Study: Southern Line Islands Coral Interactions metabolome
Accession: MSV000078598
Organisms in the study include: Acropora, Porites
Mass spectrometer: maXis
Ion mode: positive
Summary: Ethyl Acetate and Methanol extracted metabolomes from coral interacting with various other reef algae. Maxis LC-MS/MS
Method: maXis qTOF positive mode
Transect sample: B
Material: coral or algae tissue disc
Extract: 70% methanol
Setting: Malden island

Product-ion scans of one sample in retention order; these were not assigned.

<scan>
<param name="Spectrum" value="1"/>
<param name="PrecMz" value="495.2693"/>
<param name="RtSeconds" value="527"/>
<peak_mz>151.145 157.087 193.090 205.103 211.092 267.121 285.040 302.230 379.244 495.263</peak_mz>
<rel_int>16 10 12 11 10 16 10 12 10 100</rel_int>
</scan>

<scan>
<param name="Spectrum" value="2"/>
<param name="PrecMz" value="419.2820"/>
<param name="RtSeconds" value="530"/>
<peak_mz>121.101 122.076 137.100 164.920 291.127 294.680 322.207 333.168 393.286 417.275</peak_mz>
<rel_int>79 70 81 70 82 73 79 88 78 100</rel_int>
</scan>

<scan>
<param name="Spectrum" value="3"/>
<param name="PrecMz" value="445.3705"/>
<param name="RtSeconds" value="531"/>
<peak_mz>195.090 235.128 251.055 375.205 387.326 391.238 400.978 434.719 443.291 445.367</peak_mz>
<rel_int>11 13 10 11 11 15 10 11 17 100</rel_int>
</scan>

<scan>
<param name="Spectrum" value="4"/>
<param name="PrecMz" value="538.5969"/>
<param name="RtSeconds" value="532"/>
<peak_mz>123.048 151.150 191.179 282.310 472.233 482.582 496.266 536.397 536.612 538.589</peak_mz>
<rel_int>14 13 14 14 13 15 19 13 100 45</rel_int>
</scan>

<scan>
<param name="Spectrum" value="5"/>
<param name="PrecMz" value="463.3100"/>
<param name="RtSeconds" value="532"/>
<peak_mz>109.104 132.989 193.083 206.125 207.135 295.104 320.196 351.174 461.283 461.496</peak_mz>
<rel_int>53 50 71 49 47 46 50 45 100 55</rel_int>
</scan>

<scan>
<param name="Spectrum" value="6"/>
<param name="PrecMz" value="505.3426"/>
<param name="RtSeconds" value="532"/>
<peak_mz>97.101 167.072 179.108 417.314 444.244 489.308 503.288 503.316 503.380 503.403</peak_mz>
<rel_int>49 49 60 50 50 51 63 86 77 100</rel_int>
</scan>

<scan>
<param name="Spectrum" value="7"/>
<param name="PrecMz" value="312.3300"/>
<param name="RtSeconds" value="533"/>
<peak_mz>109.105 111.068 121.062 125.990 135.115 184.891 202.076 221.083 251.098 310.322</peak_mz>
<rel_int>67 67 67 56 62 66 66 100 71 66</rel_int>
</scan>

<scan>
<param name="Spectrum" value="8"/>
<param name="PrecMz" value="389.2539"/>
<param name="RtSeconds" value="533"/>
<peak_mz>128.040 187.095 203.104 205.083 222.942 234.180 237.152 277.128 331.208 389.253</peak_mz>
<rel_int>12 14 12 14 12 13 12 11 14 100</rel_int>
</scan>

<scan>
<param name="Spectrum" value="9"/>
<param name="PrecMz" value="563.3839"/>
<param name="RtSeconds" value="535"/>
<peak_mz>288.920 293.167 351.328 364.244 405.192 442.730 520.567 560.411 561.386 561.452</peak_mz>
<rel_int>58 38 37 37 36 39 40 36 100 63</rel_int>
</scan>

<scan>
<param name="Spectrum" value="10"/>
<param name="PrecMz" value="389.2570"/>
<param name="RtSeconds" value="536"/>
<peak_mz>107.090 121.104 175.140 205.089 235.134 237.101 329.392 330.231 364.135 387.240</peak_mz>
<rel_int>73 61 75 79 72 75 78 63 70 100</rel_int>
</scan>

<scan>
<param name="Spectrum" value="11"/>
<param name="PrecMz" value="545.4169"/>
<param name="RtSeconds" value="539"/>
<peak_mz>133.988 137.133 226.978 249.106 313.235 389.263 483.306 485.358 486.433 543.435</peak_mz>
<rel_int>43 35 33 42 37 57 35 45 38 100</rel_int>
</scan>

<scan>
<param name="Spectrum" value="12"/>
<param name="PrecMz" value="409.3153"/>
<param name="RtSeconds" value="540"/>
<peak_mz>62.979 89.864 123.122 144.147 159.079 189.093 191.143 269.034 277.215 347.240</peak_mz>
<rel_int>67 68 100 68 57 65 99 60 59 60</rel_int>
</scan>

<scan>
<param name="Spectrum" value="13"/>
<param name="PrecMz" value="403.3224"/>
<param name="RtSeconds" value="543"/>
<peak_mz>109.101 137.130 157.084 161.093 173.078 193.123 222.149 222.799 343.202 401.302</peak_mz>
<rel_int>40 35 38 35 36 37 37 43 36 100</rel_int>
</scan>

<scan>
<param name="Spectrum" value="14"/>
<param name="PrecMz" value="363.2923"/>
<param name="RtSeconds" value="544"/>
<peak_mz>99.045 123.080 136.088 173.094 175.949 179.143 180.145 245.141 262.252 361.222</peak_mz>
<rel_int>13 23 14 14 15 100 31 15 14 18</rel_int>
</scan>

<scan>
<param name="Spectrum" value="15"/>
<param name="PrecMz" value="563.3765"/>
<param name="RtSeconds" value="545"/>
<peak_mz>197.080 377.262 473.420 532.349 560.392 561.359 561.375 561.418 561.866 563.372</peak_mz>
<rel_int>31 29 26 26 27 28 28 43 38 100</rel_int>
</scan>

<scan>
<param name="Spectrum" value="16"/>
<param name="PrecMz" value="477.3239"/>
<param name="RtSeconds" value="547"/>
<peak_mz>153.056 171.065 253.070 305.172 306.182 365.194 366.193 417.294 474.399 477.320</peak_mz>
<rel_int>65 52 19 22 21 78 21 31 21 100</rel_int>
</scan>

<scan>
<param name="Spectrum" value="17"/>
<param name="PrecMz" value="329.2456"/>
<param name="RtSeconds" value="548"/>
<peak_mz>109.080 145.100 149.095 178.161 181.052 183.036 213.133 242.113 268.265 289.155</peak_mz>
<rel_int>100 65 61 69 60 57 59 61 60 61</rel_int>
</scan>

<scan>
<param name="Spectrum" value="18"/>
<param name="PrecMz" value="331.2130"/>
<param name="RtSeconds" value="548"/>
<peak_mz>93.077 103.079 135.117 146.058 177.110 203.138 221.080 233.112 255.117 331.210</peak_mz>
<rel_int>17 20 19 18 17 21 23 19 20 100</rel_int>
</scan>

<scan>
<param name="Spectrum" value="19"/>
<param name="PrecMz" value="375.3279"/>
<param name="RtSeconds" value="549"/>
<peak_mz>123.039 125.092 133.064 177.086 275.082 276.165 313.144 315.130 316.155 329.204</peak_mz>
<rel_int>92 100 90 80 84 84 90 88 86 84</rel_int>
</scan>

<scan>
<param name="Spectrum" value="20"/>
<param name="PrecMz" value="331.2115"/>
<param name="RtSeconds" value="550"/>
<peak_mz>119.060 185.115 205.129 231.105 241.265 260.987 273.150 302.885 329.208 331.209</peak_mz>
<rel_int>17 20 16 17 21 19 23 18 17 100</rel_int>
</scan>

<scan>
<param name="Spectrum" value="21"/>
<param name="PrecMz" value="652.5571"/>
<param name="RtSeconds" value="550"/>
<peak_mz>111.043 226.952 251.124 283.151 372.288 386.277 559.404 586.365 648.886 650.401</peak_mz>
<rel_int>69 100 99 67 73 68 81 67 77 85</rel_int>
</scan>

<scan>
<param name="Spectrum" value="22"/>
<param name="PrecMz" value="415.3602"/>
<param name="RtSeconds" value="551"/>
<peak_mz>125.103 137.886 191.066 207.152 229.168 245.107 274.265 326.314 369.379 415.357</peak_mz>
<rel_int>63 76 72 63 63 67 69 67 65 100</rel_int>
</scan>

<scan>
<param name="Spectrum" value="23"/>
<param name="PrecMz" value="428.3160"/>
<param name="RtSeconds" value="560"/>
<peak_mz>109.101 110.110 115.115 134.981 161.059 179.105 222.159 237.110 300.197 351.310</peak_mz>
<rel_int>100 41 47 36 41 41 40 69 36 41</rel_int>
</scan>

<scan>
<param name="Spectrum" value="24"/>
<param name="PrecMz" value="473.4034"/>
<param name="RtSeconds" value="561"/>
<peak_mz>197.113 202.085 205.049 235.095 250.110 417.246 471.277 471.332 471.344 473.397</peak_mz>
<rel_int>19 19 19 19 20 19 45 25 21 100</rel_int>
</scan>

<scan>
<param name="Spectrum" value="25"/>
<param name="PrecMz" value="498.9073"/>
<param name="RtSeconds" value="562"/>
<peak_mz>123.090 183.058 208.214 226.952 311.150 360.322 364.230 496.330 497.258 497.362</peak_mz>
<rel_int>24 26 24 100 24 76 25 38 31 27</rel_int>
</scan>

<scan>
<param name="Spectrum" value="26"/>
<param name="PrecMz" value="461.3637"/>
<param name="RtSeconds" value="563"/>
<peak_mz>191.140 291.113 293.128 368.940 375.147 394.302 403.287 459.260 459.348 459.417</peak_mz>
<rel_int>58 67 58 60 63 60 74 79 100 63</rel_int>
</scan>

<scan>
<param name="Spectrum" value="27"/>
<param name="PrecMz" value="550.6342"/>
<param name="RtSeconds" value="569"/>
<peak_mz>284.293 321.233 493.551 508.178 509.313 510.313 547.355 547.445 548.447 550.627</peak_mz>
<rel_int>87 20 21 19 91 49 22 29 19 100</rel_int>
</scan>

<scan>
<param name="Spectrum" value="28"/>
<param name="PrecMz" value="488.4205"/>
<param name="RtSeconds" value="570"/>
<peak_mz>125.027 216.922 275.122 275.155 375.206 431.275 485.389 485.532 486.403 488.416</peak_mz>
<rel_int>13 14 15 15 43 29 21 19 19 100</rel_int>
</scan>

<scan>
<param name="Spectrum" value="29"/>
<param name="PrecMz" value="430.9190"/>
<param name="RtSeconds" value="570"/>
<peak_mz>134.987 149.140 158.965 226.950 227.951 414.209 429.183 429.256 429.289 429.368</peak_mz>
<rel_int>25 28 63 100 35 25 31 25 56 56</rel_int>
</scan>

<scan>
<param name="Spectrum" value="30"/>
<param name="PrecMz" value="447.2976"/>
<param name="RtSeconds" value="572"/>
<peak_mz>109.101 193.085 261.189 311.122 331.204 359.248 445.241 445.312 445.363 447.292</peak_mz>
<rel_int>10 10 10 10 11 9 12 12 20 100</rel_int>
</scan>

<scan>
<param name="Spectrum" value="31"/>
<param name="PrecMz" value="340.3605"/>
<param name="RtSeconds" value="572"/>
<peak_mz>96.093 123.118 125.096 128.146 130.125 137.095 139.116 179.144 234.100 340.357</peak_mz>
<rel_int>8 7 8 9 7 7 11 7 9 100</rel_int>
</scan>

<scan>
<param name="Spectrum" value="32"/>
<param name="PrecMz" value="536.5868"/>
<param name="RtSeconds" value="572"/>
<peak_mz>123.116 137.059 282.317 492.555 493.564 495.274 497.267 520.576 521.591 534.568</peak_mz>
<rel_int>100 93 76 80 56 52 48 81 47 57</rel_int>
</scan>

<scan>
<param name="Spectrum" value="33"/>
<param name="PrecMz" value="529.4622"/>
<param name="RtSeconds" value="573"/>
<peak_mz>124.052 280.198 394.234 429.365 463.319 473.373 496.519 526.336 527.446 529.455</peak_mz>
<rel_int>29 46 29 36 33 28 28 29 44 100</rel_int>
</scan>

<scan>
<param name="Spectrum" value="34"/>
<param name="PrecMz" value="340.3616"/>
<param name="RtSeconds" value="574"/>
<peak_mz>95.050 107.085 107.967 153.089 167.069 193.076 209.144 217.076 298.316 340.357</peak_mz>
<rel_int>9 9 9 10 9 16 12 9 10 100</rel_int>
</scan>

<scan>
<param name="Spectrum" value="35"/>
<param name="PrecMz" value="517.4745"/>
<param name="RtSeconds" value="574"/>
<peak_mz>402.301 433.241 437.377 457.323 457.403 514.434 514.536 515.347 515.439 515.532</peak_mz>
<rel_int>23 23 22 21 28 27 60 25 100 38</rel_int>
</scan>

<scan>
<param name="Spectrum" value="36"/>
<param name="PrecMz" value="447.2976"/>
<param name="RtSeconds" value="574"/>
<peak_mz>95.086 98.984 109.097 111.120 263.121 337.193 445.258 445.280 445.364 447.293</peak_mz>
<rel_int>15 15 17 18 20 18 23 24 16 100</rel_int>
</scan>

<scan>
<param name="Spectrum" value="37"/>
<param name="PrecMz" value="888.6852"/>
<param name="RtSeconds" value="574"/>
<peak_mz>227.958 242.934 347.288 354.370 359.029 437.207 482.532 558.223 885.653 888.673</peak_mz>
<rel_int>20 19 17 38 16 16 28 30 19 100</rel_int>
</scan>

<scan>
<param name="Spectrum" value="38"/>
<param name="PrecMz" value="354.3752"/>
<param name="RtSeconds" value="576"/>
<peak_mz>97.061 97.868 123.080 149.128 158.151 158.968 216.921 237.220 284.295 352.149</peak_mz>
<rel_int>36 38 33 43 59 39 47 34 100 34</rel_int>
</scan>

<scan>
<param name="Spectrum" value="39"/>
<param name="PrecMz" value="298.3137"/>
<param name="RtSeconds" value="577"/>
<peak_mz>95.098 97.116 99.047 109.105 123.080 137.090 149.097 172.110 259.089 280.285</peak_mz>
<rel_int>82 95 100 89 68 72 88 61 56 63</rel_int>
</scan>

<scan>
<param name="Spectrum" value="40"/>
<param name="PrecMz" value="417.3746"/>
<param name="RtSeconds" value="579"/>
<peak_mz>151.145 153.057 215.022 231.101 250.181 291.222 293.133 316.187 357.243 363.261</peak_mz>
<rel_int>63 67 65 100 69 60 63 75 58 63</rel_int>
</scan>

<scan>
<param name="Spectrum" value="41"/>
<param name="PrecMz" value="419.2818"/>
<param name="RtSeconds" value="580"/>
<peak_mz>108.049 109.101 128.036 151.076 231.180 293.141 305.206 403.219 417.253 417.366</peak_mz>
<rel_int>89 83 91 92 91 87 92 89 100 98</rel_int>
</scan>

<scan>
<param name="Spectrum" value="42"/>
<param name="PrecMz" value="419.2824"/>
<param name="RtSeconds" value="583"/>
<peak_mz>207.101 223.092 261.135 263.110 278.180 332.303 417.257 417.297 417.356 419.280</peak_mz>
<rel_int>14 17 15 16 15 16 17 40 15 100</rel_int>
</scan>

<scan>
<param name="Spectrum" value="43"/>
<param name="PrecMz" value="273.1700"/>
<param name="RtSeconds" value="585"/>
<peak_mz>148.068 161.132 182.092 183.138 185.118 203.167 207.095 211.121 271.161 273.168</peak_mz>
<rel_int>35 35 27 31 41 31 30 28 34 100</rel_int>
</scan>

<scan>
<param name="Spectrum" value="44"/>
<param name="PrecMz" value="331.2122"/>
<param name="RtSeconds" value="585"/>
<peak_mz>121.064 121.104 162.108 192.030 240.277 242.190 275.128 277.099 328.868 331.210</peak_mz>
<rel_int>17 18 15 12 15 9 11 12 7 100</rel_int>
</scan>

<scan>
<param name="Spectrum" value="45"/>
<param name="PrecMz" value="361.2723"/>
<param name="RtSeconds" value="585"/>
<peak_mz>153.104 158.963 203.104 251.158 259.125 281.099 297.166 343.151 359.190 359.216</peak_mz>
<rel_int>52 84 54 62 55 56 61 52 100 64</rel_int>
</scan>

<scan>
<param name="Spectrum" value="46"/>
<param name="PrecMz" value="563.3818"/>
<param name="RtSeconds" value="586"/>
<peak_mz>226.953 237.110 282.320 351.215 520.579 521.591 561.312 561.358 561.408 561.481</peak_mz>
<rel_int>85 49 56 60 100 57 55 72 78 57</rel_int>
</scan>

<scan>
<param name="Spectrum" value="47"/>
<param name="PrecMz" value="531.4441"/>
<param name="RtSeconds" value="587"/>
<peak_mz>123.043 310.901 322.254 363.353 415.243 431.382 473.403 528.558 529.428 529.546</peak_mz>
<rel_int>49 30 29 30 30 37 34 46 100 33</rel_int>
</scan>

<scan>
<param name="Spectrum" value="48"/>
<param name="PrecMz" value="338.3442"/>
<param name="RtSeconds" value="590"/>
<peak_mz>121.104 133.128 163.068 184.172 188.106 189.164 209.133 210.084 266.173 338.344</peak_mz>
<rel_int>15 14 17 14 14 17 14 15 16 100</rel_int>
</scan>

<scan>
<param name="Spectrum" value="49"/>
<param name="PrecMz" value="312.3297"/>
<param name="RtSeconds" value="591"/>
<peak_mz>102.091 109.099 112.111 121.099 124.087 167.103 182.089 271.138 298.151 312.327</peak_mz>
<rel_int>22 17 18 18 20 16 17 19 18 100</rel_int>
</scan>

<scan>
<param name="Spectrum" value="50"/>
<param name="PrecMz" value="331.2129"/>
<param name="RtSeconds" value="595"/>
<peak_mz>125.094 227.077 239.112 240.271 255.161 263.158 273.138 319.228 329.241 331.210</peak_mz>
<rel_int>15 13 17 14 14 13 14 14 14 100</rel_int>
</scan>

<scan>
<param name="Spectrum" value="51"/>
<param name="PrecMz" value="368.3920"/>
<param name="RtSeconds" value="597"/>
<peak_mz>97.106 140.127 144.138 145.023 159.114 172.175 245.245 300.320 311.147 312.320</peak_mz>
<rel_int>73 77 67 79 63 68 68 76 100 63</rel_int>
</scan>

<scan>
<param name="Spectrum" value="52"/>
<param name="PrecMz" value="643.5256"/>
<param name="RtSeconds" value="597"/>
<peak_mz>226.952 236.905 263.260 277.182 387.234 518.495 641.457 641.513 641.582 643.532</peak_mz>
<rel_int>34 38 44 43 35 56 46 100 67 82</rel_int>
</scan>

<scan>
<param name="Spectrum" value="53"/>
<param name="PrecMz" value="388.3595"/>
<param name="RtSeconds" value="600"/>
<peak_mz>92.946 123.065 165.056 176.105 219.107 230.908 275.811 305.182 331.211 332.188</peak_mz>
<rel_int>63 49 47 47 54 60 54 48 100 55</rel_int>
</scan>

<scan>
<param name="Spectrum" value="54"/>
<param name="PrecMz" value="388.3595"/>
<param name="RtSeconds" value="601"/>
<peak_mz>107.086 113.059 205.049 251.133 255.151 262.113 265.190 279.157 315.172 386.249</peak_mz>
<rel_int>79 68 70 69 79 66 92 65 75 100</rel_int>
</scan>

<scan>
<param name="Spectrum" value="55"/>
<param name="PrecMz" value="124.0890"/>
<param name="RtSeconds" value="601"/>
<peak_mz>106.067 107.073 121.086 122.094</peak_mz>
<rel_int>100 47 34 54</rel_int>
</scan>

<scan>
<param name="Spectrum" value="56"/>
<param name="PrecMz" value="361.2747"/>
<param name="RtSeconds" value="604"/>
<peak_mz>117.027 134.078 137.097 158.962 179.086 289.113 305.147 305.178 313.182 346.243</peak_mz>
<rel_int>40 47 50 100 50 50 44 38 45 41</rel_int>
</scan>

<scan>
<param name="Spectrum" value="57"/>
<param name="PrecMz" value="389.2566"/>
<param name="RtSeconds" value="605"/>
<peak_mz>149.024 177.139 178.134 205.083 229.109 267.151 288.197 385.991 387.228 389.251</peak_mz>
<rel_int>6 6 8 6 11 7 6 6 9 100</rel_int>
</scan>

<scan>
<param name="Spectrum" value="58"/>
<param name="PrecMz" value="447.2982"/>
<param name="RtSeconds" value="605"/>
<peak_mz>165.135 265.145 315.179 375.241 388.219 389.307 445.273 445.321 445.359 447.294</peak_mz>
<rel_int>12 13 13 15 13 13 18 34 18 100</rel_int>
</scan>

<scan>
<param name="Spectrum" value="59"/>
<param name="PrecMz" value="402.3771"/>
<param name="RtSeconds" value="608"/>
<peak_mz>105.071 119.087 132.082 150.091 151.093 215.092 317.239 331.218 399.274 402.376</peak_mz>
<rel_int>15 26 40 100 24 17 16 22 16 53</rel_int>
</scan>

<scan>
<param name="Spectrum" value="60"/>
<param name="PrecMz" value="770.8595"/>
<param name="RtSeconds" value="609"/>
<peak_mz>158.969 216.919 226.950 362.924 430.913 480.548 482.516 494.570 495.577 768.534</peak_mz>
<rel_int>18 19 100 75 35 35 28 55 32 19</rel_int>
</scan>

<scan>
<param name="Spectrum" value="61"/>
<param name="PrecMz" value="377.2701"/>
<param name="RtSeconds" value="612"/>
<peak_mz>150.131 181.092 194.084 209.081 255.157 259.160 289.178 317.180 375.224 375.238</peak_mz>
<rel_int>53 51 55 55 58 69 74 58 98 100</rel_int>
</scan>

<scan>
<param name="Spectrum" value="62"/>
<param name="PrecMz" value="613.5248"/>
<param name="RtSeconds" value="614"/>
<peak_mz>283.260 343.218 398.787 423.253 481.257 610.652 611.476 611.577 611.657 613.523</peak_mz>
<rel_int>46 39 33 34 56 39 100 35 40 99</rel_int>
</scan>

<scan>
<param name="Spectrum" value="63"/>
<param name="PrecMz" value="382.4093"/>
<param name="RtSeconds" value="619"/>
<peak_mz>123.043 133.022 137.130 147.113 157.069 158.153 159.159 195.169 379.270 382.404</peak_mz>
<rel_int>12 14 11 13 11 100 17 11 12 58</rel_int>
</scan>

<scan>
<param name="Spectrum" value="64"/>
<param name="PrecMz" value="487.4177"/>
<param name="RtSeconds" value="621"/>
<peak_mz>235.124 296.763 351.183 417.295 429.270 485.198 485.281 485.354 485.400 485.431</peak_mz>
<rel_int>91 54 73 55 67 57 65 65 100 70</rel_int>
</scan>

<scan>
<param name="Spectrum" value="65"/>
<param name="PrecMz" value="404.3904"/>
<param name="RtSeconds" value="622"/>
<peak_mz>134.992 135.112 139.033 180.102 197.227 251.126 329.160 347.208 348.186 402.382</peak_mz>
<rel_int>85 85 87 100 96 91 95 84 84 91</rel_int>
</scan>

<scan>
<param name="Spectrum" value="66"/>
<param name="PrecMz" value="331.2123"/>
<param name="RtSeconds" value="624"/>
<peak_mz>99.041 135.004 161.091 168.116 177.076 184.110 191.146 229.109 275.156 331.209</peak_mz>
<rel_int>21 19 24 28 22 22 24 30 20 100</rel_int>
</scan>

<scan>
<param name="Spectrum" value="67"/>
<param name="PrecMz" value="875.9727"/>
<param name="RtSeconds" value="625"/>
<peak_mz>226.952 357.413 430.912 494.565 495.268 495.569 496.567 602.803 692.927 704.771</peak_mz>
<rel_int>11 5 6 100 5 74 11 4 5 4</rel_int>
</scan>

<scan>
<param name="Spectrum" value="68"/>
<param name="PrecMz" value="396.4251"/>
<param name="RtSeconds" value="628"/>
<peak_mz>109.109 123.116 130.161 144.142 158.154 173.172 251.089 284.299 331.161 396.422</peak_mz>
<rel_int>37 61 37 48 42 35 37 100 38 99</rel_int>
</scan>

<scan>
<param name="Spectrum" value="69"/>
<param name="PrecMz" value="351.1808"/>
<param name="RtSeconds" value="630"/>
<peak_mz>205.083 221.112 228.131 235.122 249.148 289.136 291.155 293.138 349.189 351.176</peak_mz>
<rel_int>35 32 31 31 32 31 42 31 100 31</rel_int>
</scan>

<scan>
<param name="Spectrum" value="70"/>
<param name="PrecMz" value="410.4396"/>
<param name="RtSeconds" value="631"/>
<peak_mz>95.092 109.105 123.081 158.152 159.164 171.010 219.137 226.948 295.142 410.439</peak_mz>
<rel_int>59 45 43 100 59 61 51 52 42 98</rel_int>
</scan>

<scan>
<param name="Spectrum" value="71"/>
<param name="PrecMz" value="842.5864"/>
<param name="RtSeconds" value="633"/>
<peak_mz>226.952 362.928 430.916 439.287 473.262 494.565 495.568 839.588 839.761 842.578</peak_mz>
<rel_int>24 33 36 16 19 86 25 17 17 100</rel_int>
</scan>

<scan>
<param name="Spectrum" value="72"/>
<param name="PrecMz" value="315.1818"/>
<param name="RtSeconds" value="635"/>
<peak_mz>115.047 123.083 137.096 165.090 173.136 179.100 189.022 195.102 238.255 315.183</peak_mz>
<rel_int>42 55 46 44 42 49 47 51 42 100</rel_int>
</scan>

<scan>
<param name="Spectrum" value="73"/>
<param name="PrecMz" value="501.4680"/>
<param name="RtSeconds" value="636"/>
<peak_mz>90.980 158.965 226.952 231.057 291.145 415.260 445.260 499.369 499.452 501.464</peak_mz>
<rel_int>10 56 15 11 9 11 9 12 38 100</rel_int>
</scan>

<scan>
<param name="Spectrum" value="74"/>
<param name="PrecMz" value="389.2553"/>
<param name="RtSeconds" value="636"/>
<peak_mz>155.054 163.073 202.252 203.102 235.136 280.119 341.248 342.201 387.226 389.251</peak_mz>
<rel_int>8 10 9 11 9 8 9 8 8 100</rel_int>
</scan>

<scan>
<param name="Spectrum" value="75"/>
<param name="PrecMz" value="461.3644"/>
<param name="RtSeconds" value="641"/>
<peak_mz>123.038 194.154 349.198 359.278 445.335 458.472 459.246 459.336 459.358 459.372</peak_mz>
<rel_int>100 64 69 61 66 98 58 71 58 86</rel_int>
</scan>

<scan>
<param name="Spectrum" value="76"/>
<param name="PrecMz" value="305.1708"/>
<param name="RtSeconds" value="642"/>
<peak_mz>83.977 109.068 136.067 183.085 205.100 206.185 210.128 303.093 303.138 303.181</peak_mz>
<rel_int>98 74 76 93 100 64 100 71 93 100</rel_int>
</scan>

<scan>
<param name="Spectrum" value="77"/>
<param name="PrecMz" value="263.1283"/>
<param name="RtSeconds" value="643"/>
<peak_mz>121.088 135.004 136.107 190.983 219.854 233.973 239.848 243.056 248.115 257.047</peak_mz>
<rel_int>47 54 41 38 100 42 36 42 43 49</rel_int>
</scan>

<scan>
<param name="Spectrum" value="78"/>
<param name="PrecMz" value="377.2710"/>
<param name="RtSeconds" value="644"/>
<peak_mz>123.039 141.088 221.124 264.167 271.174 279.117 287.229 331.183 359.256 375.238</peak_mz>
<rel_int>60 32 33 33 36 33 31 43 61 100</rel_int>
</scan>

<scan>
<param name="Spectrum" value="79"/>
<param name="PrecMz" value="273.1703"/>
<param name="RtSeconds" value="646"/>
<peak_mz>149.129 177.166 188.106 191.025 198.134 210.134 222.055 227.176 244.047 273.167</peak_mz>
<rel_int>28 38 43 27 40 37 37 34 38 100</rel_int>
</scan>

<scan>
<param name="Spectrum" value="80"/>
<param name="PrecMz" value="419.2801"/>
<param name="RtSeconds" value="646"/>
<peak_mz>137.056 158.970 275.132 359.250 417.229 417.256 417.269 417.284 417.370 419.274</peak_mz>
<rel_int>15 23 17 19 21 28 47 31 18 100</rel_int>
</scan>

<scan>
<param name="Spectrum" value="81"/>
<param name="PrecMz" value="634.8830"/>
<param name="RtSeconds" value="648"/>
<peak_mz>115.085 158.966 191.107 226.951 430.914 432.265 477.358 494.559 567.341 633.382</peak_mz>
<rel_int>9 19 9 100 11 10 11 11 10 14</rel_int>
</scan>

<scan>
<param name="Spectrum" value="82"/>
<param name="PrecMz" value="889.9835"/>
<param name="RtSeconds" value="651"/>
<peak_mz>226.961 230.249 340.178 396.415 397.421 425.485 452.538 494.565 495.566 496.583</peak_mz>
<rel_int>14 8 9 28 10 9 9 100 61 23</rel_int>
</scan>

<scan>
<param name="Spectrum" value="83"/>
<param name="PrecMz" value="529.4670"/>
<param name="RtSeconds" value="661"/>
<peak_mz>223.040 226.950 259.148 418.412 441.327 462.357 527.317 527.361 527.434 527.480</peak_mz>
<rel_int>37 52 59 38 50 46 49 66 100 39</rel_int>
</scan>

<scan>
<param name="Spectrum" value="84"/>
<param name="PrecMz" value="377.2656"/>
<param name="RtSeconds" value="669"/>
<peak_mz>165.054 165.082 175.039 242.932 263.117 264.157 319.186 321.187 332.223 375.241</peak_mz>
<rel_int>40 41 40 40 39 42 53 42 41 100</rel_int>
</scan>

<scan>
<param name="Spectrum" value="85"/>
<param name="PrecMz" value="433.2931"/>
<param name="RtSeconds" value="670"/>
<peak_mz>90.979 158.964 219.134 226.949 243.028 315.120 375.245 431.264 431.316 431.353</peak_mz>
<rel_int>26 86 31 25 26 23 40 100 39 48</rel_int>
</scan>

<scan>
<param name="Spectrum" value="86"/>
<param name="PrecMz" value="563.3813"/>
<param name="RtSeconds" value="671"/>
<peak_mz>158.964 226.954 284.295 285.295 365.181 560.438 561.359 561.372 561.444 563.378</peak_mz>
<rel_int>21 73 11 12 10 16 31 21 13 100</rel_int>
</scan>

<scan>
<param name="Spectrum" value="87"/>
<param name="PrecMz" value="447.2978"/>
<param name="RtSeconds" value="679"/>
<peak_mz>193.085 287.171 387.273 389.308 445.240 445.273 445.280 445.325 445.358 447.293</peak_mz>
<rel_int>7 8 7 9 17 19 10 12 12 100</rel_int>
</scan>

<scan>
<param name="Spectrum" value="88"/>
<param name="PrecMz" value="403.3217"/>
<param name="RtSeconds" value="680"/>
<peak_mz>104.997 147.004 216.030 250.115 267.116 401.195 401.246 401.272 401.283 401.297</peak_mz>
<rel_int>43 37 39 42 58 43 38 68 46 100</rel_int>
</scan>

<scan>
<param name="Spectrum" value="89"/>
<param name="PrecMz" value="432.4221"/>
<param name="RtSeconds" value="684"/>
<peak_mz>121.101 124.050 150.090 158.964 191.075 226.950 290.259 373.229 375.197 385.155</peak_mz>
<rel_int>23 24 24 100 24 42 24 28 34 22</rel_int>
</scan>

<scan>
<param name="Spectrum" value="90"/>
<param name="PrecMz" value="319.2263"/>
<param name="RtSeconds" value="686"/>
<peak_mz>93.071 165.084 203.107 205.083 219.190 259.141 261.135 263.168 303.156 317.205</peak_mz>
<rel_int>53 48 48 100 51 56 66 47 47 70</rel_int>
</scan>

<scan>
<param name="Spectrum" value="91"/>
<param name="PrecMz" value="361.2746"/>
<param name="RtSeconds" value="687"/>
<peak_mz>90.978 125.027 134.108 158.963 209.067 221.077 231.126 249.100 319.184 342.252</peak_mz>
<rel_int>68 45 35 100 37 47 35 35 38 43</rel_int>
</scan>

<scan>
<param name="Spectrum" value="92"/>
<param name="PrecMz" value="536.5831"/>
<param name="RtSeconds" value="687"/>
<peak_mz>226.955 254.284 282.318 284.297 477.318 494.521 533.333 533.555 534.392 534.570</peak_mz>
<rel_int>41 60 100 40 32 47 63 36 35 83</rel_int>
</scan>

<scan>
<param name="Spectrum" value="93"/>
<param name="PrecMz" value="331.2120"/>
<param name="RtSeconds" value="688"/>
<peak_mz>119.086 125.023 138.097 149.121 154.088 165.123 273.169 284.842 329.192 331.209</peak_mz>
<rel_int>10 13 10 11 11 10 13 10 14 100</rel_int>
</scan>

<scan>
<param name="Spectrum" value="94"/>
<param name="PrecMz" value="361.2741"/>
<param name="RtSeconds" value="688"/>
<peak_mz>90.978 158.965 172.001 191.113 231.126 277.145 293.182 319.185 359.220 361.273</peak_mz>
<rel_int>31 100 31 29 33 28 44 29 42 55</rel_int>
</scan>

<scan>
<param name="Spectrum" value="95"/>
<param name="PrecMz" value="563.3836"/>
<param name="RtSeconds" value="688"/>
<peak_mz>158.962 226.951 237.113 284.296 285.297 403.432 510.579 560.461 561.360 561.408</peak_mz>
<rel_int>34 100 7 22 9 7 7 9 23 8</rel_int>
</scan>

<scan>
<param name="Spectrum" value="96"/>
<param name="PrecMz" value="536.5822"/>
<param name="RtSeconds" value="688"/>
<peak_mz>193.081 256.269 275.161 282.314 284.293 494.515 495.261 534.342 534.593 536.580</peak_mz>
<rel_int>32 39 29 26 34 27 27 25 36 100</rel_int>
</scan>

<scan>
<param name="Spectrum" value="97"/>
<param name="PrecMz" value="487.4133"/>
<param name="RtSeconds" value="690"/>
<peak_mz>122.101 181.114 191.099 253.128 305.194 373.247 427.362 429.346 485.389 487.419</peak_mz>
<rel_int>34 35 35 34 34 55 35 37 66 100</rel_int>
</scan>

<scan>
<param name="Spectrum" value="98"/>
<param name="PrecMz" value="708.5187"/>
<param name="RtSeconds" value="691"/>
<peak_mz>181.087 199.139 496.270 551.328 552.336 607.389 608.395 663.456 664.459 665.469</peak_mz>
<rel_int>13 13 33 37 27 100 36 78 38 12</rel_int>
</scan>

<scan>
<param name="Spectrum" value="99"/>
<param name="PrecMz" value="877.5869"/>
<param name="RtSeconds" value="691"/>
<peak_mz>212.116 213.110 215.125 216.129 217.105 218.108 218.214 226.952 272.179 432.908</peak_mz>
<rel_int>9 14 100 24 42 8 12 9 6 7</rel_int>
</scan>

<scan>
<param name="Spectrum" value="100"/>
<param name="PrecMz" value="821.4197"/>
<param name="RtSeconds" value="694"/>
<peak_mz>157.094 161.107 163.124 401.947 461.302 474.254 685.437 686.438 687.446 688.472</peak_mz>
<rel_int>14 14 12 8 8 8 100 41 18 7</rel_int>
</scan>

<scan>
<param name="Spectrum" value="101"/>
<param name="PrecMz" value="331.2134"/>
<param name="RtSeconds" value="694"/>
<peak_mz>120.074 149.133 178.160 198.990 215.125 258.117 262.275 263.120 329.198 331.211</peak_mz>
<rel_int>7 12 9 11 10 13 5 10 13 100</rel_int>
</scan>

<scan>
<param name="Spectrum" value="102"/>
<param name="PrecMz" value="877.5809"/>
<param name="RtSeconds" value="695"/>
<peak_mz>143.980 150.061 213.107 215.126 216.130 217.105 218.108 294.932 430.925 539.185</peak_mz>
<rel_int>4 4 7 100 12 26 11 3 4 3</rel_int>
</scan>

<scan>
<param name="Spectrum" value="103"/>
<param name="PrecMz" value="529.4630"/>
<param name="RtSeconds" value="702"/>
<peak_mz>123.092 226.948 263.126 473.390 487.847 511.289 526.605 526.652 527.375 527.433</peak_mz>
<rel_int>38 36 36 37 37 39 41 35 43 100</rel_int>
</scan>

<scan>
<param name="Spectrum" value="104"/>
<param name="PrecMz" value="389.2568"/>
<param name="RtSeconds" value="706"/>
<peak_mz>129.033 177.057 178.984 188.980 251.123 331.214 333.202 387.182 387.228 389.251</peak_mz>
<rel_int>7 6 10 7 9 11 6 8 11 100</rel_int>
</scan>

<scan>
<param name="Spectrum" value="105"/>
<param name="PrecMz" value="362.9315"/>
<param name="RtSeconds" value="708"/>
<peak_mz>90.975 123.042 158.965 166.910 226.952 277.149 293.172 360.257 361.231 361.270</peak_mz>
<rel_int>21 13 57 11 25 15 12 11 74 100</rel_int>
</scan>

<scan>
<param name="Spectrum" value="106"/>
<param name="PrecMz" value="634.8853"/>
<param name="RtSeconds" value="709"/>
<peak_mz>151.070 158.964 214.781 226.952 226.989 286.305 294.941 320.189 362.918 632.506</peak_mz>
<rel_int>6 18 5 100 7 7 5 5 8 8</rel_int>
</scan>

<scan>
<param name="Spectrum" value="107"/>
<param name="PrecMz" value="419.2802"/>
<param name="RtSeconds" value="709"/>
<peak_mz>135.052 155.077 180.108 188.063 333.200 359.262 417.253 417.296 417.365 419.275</peak_mz>
<rel_int>14 13 17 14 19 18 28 38 14 100</rel_int>
</scan>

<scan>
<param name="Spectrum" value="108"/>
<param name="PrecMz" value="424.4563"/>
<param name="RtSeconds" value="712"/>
<peak_mz>124.083 154.164 172.171 173.166 193.082 200.202 263.087 357.191 367.172 384.300</peak_mz>
<rel_int>43 37 91 42 100 55 36 36 39 41</rel_int>
</scan>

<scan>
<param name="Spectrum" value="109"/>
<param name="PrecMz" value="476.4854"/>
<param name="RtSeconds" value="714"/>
<peak_mz>209.079 265.106 421.231 429.362 438.883 473.402 473.488 474.338 474.395 476.482</peak_mz>
<rel_int>32 37 39 47 33 41 38 66 39 100</rel_int>
</scan>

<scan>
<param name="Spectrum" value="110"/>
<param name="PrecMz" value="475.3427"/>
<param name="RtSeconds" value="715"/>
<peak_mz>158.964 305.145 415.357 457.333 472.488 473.285 473.321 473.358 473.398 473.501</peak_mz>
<rel_int>35 48 48 44 37 48 78 53 100 46</rel_int>
</scan>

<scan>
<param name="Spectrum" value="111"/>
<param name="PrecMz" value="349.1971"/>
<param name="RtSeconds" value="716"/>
<peak_mz>134.108 134.992 165.043 192.068 246.177 283.141 291.175 301.169 347.194 347.219</peak_mz>
<rel_int>47 45 45 46 57 46 46 54 100 86</rel_int>
</scan>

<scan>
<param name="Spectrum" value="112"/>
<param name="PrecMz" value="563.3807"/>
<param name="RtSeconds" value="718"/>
<peak_mz>90.981 158.966 226.952 263.154 282.317 284.296 561.224 561.335 561.441 563.377</peak_mz>
<rel_int>14 34 100 17 14 39 15 37 18 82</rel_int>
</scan>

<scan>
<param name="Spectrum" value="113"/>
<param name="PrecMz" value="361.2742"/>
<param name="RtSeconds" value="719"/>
<peak_mz>90.975 109.062 139.107 184.140 263.127 273.152 287.179 319.111 330.174 359.239</peak_mz>
<rel_int>73 77 73 74 73 79 100 77 76 74</rel_int>
</scan>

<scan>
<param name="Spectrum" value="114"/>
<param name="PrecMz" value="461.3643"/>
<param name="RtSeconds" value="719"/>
<peak_mz>193.080 389.247 403.210 459.263 459.273 459.303 459.343 459.390 459.418 461.358</peak_mz>
<rel_int>69 34 43 41 64 61 100 39 36 88</rel_int>
</scan>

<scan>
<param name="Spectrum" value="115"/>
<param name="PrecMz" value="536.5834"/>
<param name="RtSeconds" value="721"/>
<peak_mz>226.944 254.283 256.262 257.271 282.316 284.294 533.345 533.393 534.342 536.577</peak_mz>
<rel_int>39 50 39 35 47 81 40 53 37 100</rel_int>
</scan>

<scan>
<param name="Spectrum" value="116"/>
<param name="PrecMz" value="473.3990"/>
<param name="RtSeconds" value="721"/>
<peak_mz>116.053 172.116 212.135 429.337 433.243 471.281 471.295 471.305 471.354 473.399</peak_mz>
<rel_int>35 48 35 49 34 55 40 87 56 100</rel_int>
</scan>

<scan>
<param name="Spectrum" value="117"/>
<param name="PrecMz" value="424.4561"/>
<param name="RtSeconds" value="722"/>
<peak_mz>123.946 172.170 173.174 200.200 201.206 214.215 228.237 321.240 365.237 424.452</peak_mz>
<rel_int>4 43 11 12 6 5 9 5 4 100</rel_int>
</scan>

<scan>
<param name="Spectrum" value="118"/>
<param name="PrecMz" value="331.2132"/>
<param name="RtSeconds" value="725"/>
<peak_mz>119.086 124.050 210.116 259.132 262.146 264.161 269.150 303.139 329.195 331.210</peak_mz>
<rel_int>7 7 7 8 8 8 7 6 12 100</rel_int>
</scan>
